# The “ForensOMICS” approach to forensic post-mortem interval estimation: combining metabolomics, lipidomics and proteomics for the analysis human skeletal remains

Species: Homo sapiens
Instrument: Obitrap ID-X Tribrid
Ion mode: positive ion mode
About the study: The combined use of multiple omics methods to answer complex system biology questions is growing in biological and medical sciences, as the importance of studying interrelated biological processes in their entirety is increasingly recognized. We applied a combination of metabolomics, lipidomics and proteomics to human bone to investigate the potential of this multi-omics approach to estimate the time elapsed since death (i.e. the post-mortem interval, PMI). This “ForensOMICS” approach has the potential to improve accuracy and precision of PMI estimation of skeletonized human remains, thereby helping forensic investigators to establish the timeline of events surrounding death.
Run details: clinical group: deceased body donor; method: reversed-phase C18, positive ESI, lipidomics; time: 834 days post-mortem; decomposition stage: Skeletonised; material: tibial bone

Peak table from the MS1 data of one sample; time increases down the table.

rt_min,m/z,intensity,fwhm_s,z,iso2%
3.13,663.4637,3.8e5,8,-,-
3.13,575.4531,3.6e5,5,-,-
3.13,664.4638,3.5e5,9,-,-
3.13,622.5267,2.9e5,7,1,-
3.13,353.3898,2.8e5,7,-,-
3.13,605.4245,2.7e5,5,-,-
3.13,517.3720,2.7e5,5,-,-
3.13,680.9889,2.6e5,4,-,-
3.13,707.4920,2.5e5,8,-,-
3.14,443.3359,4.1e5,6,-,-
3.14,961.6282,3.9e5,5,-,-
3.14,617.4628,3.1e5,6,-,-
3.14,582.4943,2.8e5,6,-,-
3.14,439.4054,2.7e5,5,-,-
3.14,649.4496,2.3e5,4,-,-
3.16,519.3738,4.3e5,4,-,-
3.16,951.6381,3.0e5,4,-,-
3.16,546.4365,2.4e5,6,-,-
3.17,978.6661,4.8e5,4,-,-
3.17,575.4131,4.3e5,5,-,-
3.17,618.4840,3.6e5,7,1,-
3.17,561.3976,2.9e5,7,-,-
3.17,392.3746,2.5e5,7,-,-
3.17,708.4920,2.3e5,8,-,-
3.18,682.5483,1.1e6,4,1,-
3.18,742.5105,8.8e5,4,1,-
3.18,904.6922,7.7e5,4,-,-
3.18,860.6663,7.6e5,2,-,-
3.18,960.6251,7.6e5,5,-,-
3.18,857.5992,7.5e5,4,-,-
3.18,1173.8045,7.4e5,3,1,-
3.18,747.5670,6.5e5,3,1,-
3.18,510.4371,6.0e5,3,1,-
3.18,993.7495,5.5e5,2,1,-
3.18,992.7451,5.5e5,5,-,-
3.18,658.4747,5.2e5,6,-,-
3.18,844.0842,5.1e5,3,-,-
3.18,1140.8188,5.0e5,3,1,-
3.18,836.5888,4.9e5,7,2,-
3.18,629.4703,4.9e5,5,2,-
3.18,475.4995,4.8e5,2,1,-
3.18,684.5609,4.7e5,4,1,-
3.18,366.3377,4.6e5,4,-,-
3.18,728.5883,4.5e5,2,-,-
3.18,1052.7662,4.4e5,2,-,-
3.18,716.5518,4.1e5,6,-,-
3.18,1009.7432,4.1e5,3,-,-
3.18,760.5782,4.0e5,5,-,-
3.18,965.7173,4.0e5,7,-,-
3.18,964.7146,3.9e5,4,-,-
3.18,901.6249,3.9e5,9,-,-
3.18,887.6097,3.8e5,3,2,-
3.18,1184.8458,3.7e5,8,1,-
3.18,800.5605,3.5e5,8,-,-
3.18,1037.7755,3.5e5,4,-,-
3.18,746.5263,3.4e5,3,-,-
3.18,546.5079,3.4e5,7,-,-
3.18,922.6670,3.3e5,10,-,-
3.18,864.6250,2.8e5,7,-,-
3.18,651.1207,2.7e5,3,3,-
3.18,379.3329,2.7e5,4,-,-
3.18,822.5734,2.7e5,9,-,-
3.18,962.6318,2.5e5,4,-,-
3.18,777.5776,2.5e5,8,-,-
3.18,473.3458,2.5e5,6,-,-
3.18,654.5172,2.5e5,5,-,-
3.18,598.4193,2.4e5,4,-,-
3.18,966.5853,2.4e5,5,-,-
3.18,453.4215,2.4e5,3,-,-
3.18,968.1661,2.3e5,6,-,-
3.19,529.4522,1.1e6,7,1,-
3.19,607.4580,5.7e5,3,2,-
3.19,393.3487,3.6e5,6,-,-
3.19,808.6514,2.5e5,5,-,-
3.21,452.5199,6.0e5,6,1,-
3.25,708.5640,8.1e5,4,1,-
3.25,1129.7795,6.9e5,3,1,-
3.25,531.3868,5.5e5,3,-,-
3.25,407.3642,5.0e5,5,-,-
3.25,673.4914,4.8e5,7,-,-
3.25,619.4395,4.8e5,3,-,-
3.25,585.4430,4.7e5,7,2,-
3.25,487.3617,4.6e5,4,-,-
3.25,575.4134,4.4e5,4,-,-
3.25,844.0850,4.1e5,11,-,-
3.25,865.5959,3.5e5,5,2,-
3.25,680.5328,3.5e5,3,-,-
3.25,663.5062,3.5e5,5,1,-
3.25,793.0647,3.3e5,3,-,-
3.25,546.4096,3.3e5,5,1,-
3.25,707.4916,3.1e5,3,-,-
3.25,949.7227,3.1e5,3,-,-
3.25,429.3194,3.1e5,5,-,-
3.25,443.3361,3.0e5,5,-,-
3.25,905.6963,3.0e5,10,-,-
3.25,399.3089,2.9e5,4,-,-
3.25,480.4167,2.9e5,5,-,-
3.25,605.4241,2.8e5,3,-,-
3.25,525.4749,2.6e5,7,1,-
3.25,497.4440,2.4e5,5,-,-
3.25,409.3111,2.4e5,4,-,-
3.25,384.3272,2.4e5,5,-,-
3.25,815.0767,2.4e5,6,-,-
3.25,877.6649,2.4e5,10,-,-
3.26,612.5049,1.1e6,5,1,-
3.26,533.5044,9.6e5,5,1,-
3.26,800.0593,5.7e5,14,-,-
3.26,640.5367,3.8e5,9,1,-
3.26,1083.6529,2.7e5,5,1,-
3.26,945.6519,2.4e5,5,1,-
3.27,1011.5927,1.1e6,4,1,24
3.27,989.6108,1.0e6,9,1,26
3.27,495.3380,9.9e5,5,1,-
3.27,513.3481,9.2e5,5,-,-
3.27,534.4061,5.0e5,4,-,-
3.27,411.3267,2.8e5,5,-,-
3.27,1105.6334,2.6e5,5,-,-
3.28,668.5328,9.8e5,6,1,-
3.28,501.3480,5.4e5,6,-,-
3.28,515.3630,5.2e5,5,1,-
3.28,614.4483,5.0e5,7,-,-
3.28,1085.7527,4.7e5,3,1,-
3.28,563.4316,3.3e5,3,2,-
3.28,517.3713,3.2e5,6,-,-
3.28,502.3478,3.2e5,7,-,-
3.28,505.3432,2.7e5,5,-,-
3.30,476.4258,3.6e5,5,-,-
3.32,356.2955,5.2e5,6,1,-
3.32,514.3784,3.0e5,8,-,-
3.33,530.3747,6.0e5,7,-,-
3.33,509.3146,5.7e5,10,-,-
3.33,507.2987,3.5e5,5,-,-
3.33,557.4833,2.6e5,7,1,-
3.35,1041.7259,2.9e5,6,1,-
3.38,496.4216,1.1e6,5,1,-
3.38,378.3588,9.3e5,3,1,-
3.38,778.0463,9.1e5,6,2,-
3.38,799.5576,8.7e5,5,-,-
3.38,563.4532,8.3e5,3,1,-
3.38,732.5473,8.2e5,6,-,-
3.38,483.4093,7.6e5,22,1,-
3.38,858.1006,7.2e5,6,2,-
3.38,466.4108,7.1e5,5,1,-
3.38,608.5113,6.3e5,3,1,-
3.38,645.4980,6.2e5,5,-,-
3.38,563.0689,5.6e5,5,-,-
3.38,570.4212,5.5e5,5,-,-
3.38,534.0529,5.5e5,6,-,-
3.38,364.3427,5.4e5,2,-,-
3.38,413.3746,5.1e5,3,-,-
3.38,491.3748,5.1e5,4,-,-
3.38,596.5101,4.9e5,8,1,-
3.38,480.4267,4.8e5,7,1,-
3.38,843.5834,4.8e5,6,1,-
3.38,554.4629,4.7e5,2,-,-
3.38,528.9077,4.4e5,7,2,-
3.38,436.3637,4.2e5,2,-,-
3.38,836.5888,4.2e5,5,-,-
3.38,541.4167,4.0e5,9,2,-
3.38,466.3744,3.7e5,3,-,-
3.38,597.7517,3.7e5,3,-,-
3.38,539.3844,3.7e5,5,-,-
3.38,997.7009,3.6e5,4,-,-
3.38,510.4006,3.6e5,5,-,-
3.38,576.4118,3.5e5,6,-,-
3.38,480.3901,3.5e5,3,-,-
3.38,622.1051,3.5e5,10,-,-
3.38,554.4265,3.2e5,2,-,-
3.38,402.3951,3.2e5,2,-,-
3.38,399.3091,3.1e5,3,-,-
3.38,538.4683,3.0e5,6,-,-
3.38,473.3457,3.0e5,5,-,-
3.38,405.4213,2.9e5,5,-,-
3.38,423.3884,2.9e5,3,-,-
3.38,568.7348,2.8e5,5,-,-
3.38,422.3488,2.7e5,7,-,-
3.38,421.3533,2.7e5,6,-,-
3.38,637.1152,2.7e5,5,-,-
3.38,699.5031,2.7e5,6,-,-
3.38,382.3115,2.6e5,3,-,-
3.38,511.4592,2.4e5,5,-,-
3.38,518.8899,2.4e5,7,-,-
3.38,668.9837,2.3e5,5,-,-
3.38,924.6415,2.2e5,11,-,-
3.39,694.5480,1.1e6,5,1,-
3.39,511.3323,8.1e5,6,-,-
3.39,548.7282,6.2e5,19,-,-
3.39,469.3936,5.8e5,6,-,-
3.39,672.4899,5.5e5,20,-,-
3.39,820.5990,4.9e5,6,1,-
3.39,559.5199,4.3e5,6,1,-
3.39,519.4064,4.3e5,2,2,-
3.39,1140.8182,4.1e5,5,-,-
3.39,791.5936,4.0e5,7,-,-
3.39,583.0758,3.7e5,3,-,-
3.39,620.4382,3.7e5,5,-,-
3.39,524.7091,3.5e5,2,-,-
3.39,598.4894,3.4e5,3,-,-
3.39,624.5427,3.4e5,3,-,-
3.39,522.4060,3.4e5,5,-,-
